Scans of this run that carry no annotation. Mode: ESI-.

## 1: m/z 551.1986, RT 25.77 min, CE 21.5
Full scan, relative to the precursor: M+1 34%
m/z 68.9942 [106]; 112.9842 [999]; 131.8235 [29]; 162.8819 [35]

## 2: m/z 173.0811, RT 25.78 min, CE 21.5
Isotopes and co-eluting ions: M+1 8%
m/z 59.0123 [67]; 85.8708 [23]; 99.9239 [29]; 111.0801 [623]; 116.9271 [34]; 119.9325 [21]; 129.0544 [38]; 129.0907 [54]; 129.8778 [161]; 154.9473 [25]; 173.0811 [999]

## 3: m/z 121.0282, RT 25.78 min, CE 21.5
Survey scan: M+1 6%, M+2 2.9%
m/z 92.9821 [27]; 92.9941 [23]; 94.0284 [54]; 121.0282 [999]

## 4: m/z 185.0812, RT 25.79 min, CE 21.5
m/z 77.9185 [37]; 97.0642 [63]; 123.0802 [113]; 125.0962 [223]; 127.8883 [89]; 138.8893 [77]; 139.8887 [75]; 140.8988 [658]; 141.0533 [56]; 141.0910 [702]; 141.9039 [47]; 142.1225 [47]; 145.8246 [41]; 156.8937 [999]; 167.0703 [74]; 185.0812 [439]

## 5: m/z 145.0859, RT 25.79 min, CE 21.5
m/z 83.0487 [140]; 99.0801 [62]; 99.9243 [41]; 100.9321 [415]; 101.0594 [149]; 101.9321 [52]; 115.9194 [999]; 116.9193 [121]; 116.9272 [34]; 132.9221 [22]; 145.0858 [90]

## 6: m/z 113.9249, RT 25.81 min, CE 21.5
m/z 57.0330 [41]; 59.0487 [56]; 68.9942 [999]; 69.9774 [148]; 69.9976 [846]; 97.9297 [47]; 113.9249 [466]

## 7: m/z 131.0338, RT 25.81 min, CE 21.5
m/z 85.0644 [466]; 87.0437 [999]; 93.0380 [112]; 99.9244 [298]; 113.0228 [96]; 113.9247 [976]; 131.0335 [465]

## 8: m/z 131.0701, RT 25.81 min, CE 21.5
m/z 60.9099 [46]; 68.9865 [999]; 68.9907 [347]; 70.9343 [42]; 85.0643 [148]; 87.0437 [377]; 99.9242 [141]; 113.9249 [325]; 131.0699 [250]

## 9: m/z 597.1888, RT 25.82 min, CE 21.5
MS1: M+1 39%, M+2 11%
m/z 68.9943 [26]; 70.0561 [127]; 70.0604 [163]; 100.9321 [156]; 112.9841 [115]; 115.9193 [469]; 123.8692 [28]; 158.9745 [999]; 173.1616 [27]; 334.3064 [28]; 501.1645 [30]

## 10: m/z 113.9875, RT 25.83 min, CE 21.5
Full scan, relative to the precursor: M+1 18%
m/z 57.0329 [22]; 59.0487 [55]; 68.9942 [999]; 69.9976 [890]; 97.9299 [72]; 113.9878 [159]

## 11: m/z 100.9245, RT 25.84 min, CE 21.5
m/z 69.9198 [97]; 69.9242 [121]; 96.0403 [19]; 100.9246 [999]

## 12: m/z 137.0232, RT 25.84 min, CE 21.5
m/z 79.1091 [97]; 93.0331 [842]; 93.0445 [127]; 108.0204 [154]; 137.0234 [999]

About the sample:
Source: Solanum lycopersicum
Acquired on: Thermo Q Exactive Plus Orbitrap
Treatment: hypoxia (48 h waterlogging)
Strain: Moneymaker
Material: roots
Extract: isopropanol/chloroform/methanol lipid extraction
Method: C30 reversed phase, negative mode
This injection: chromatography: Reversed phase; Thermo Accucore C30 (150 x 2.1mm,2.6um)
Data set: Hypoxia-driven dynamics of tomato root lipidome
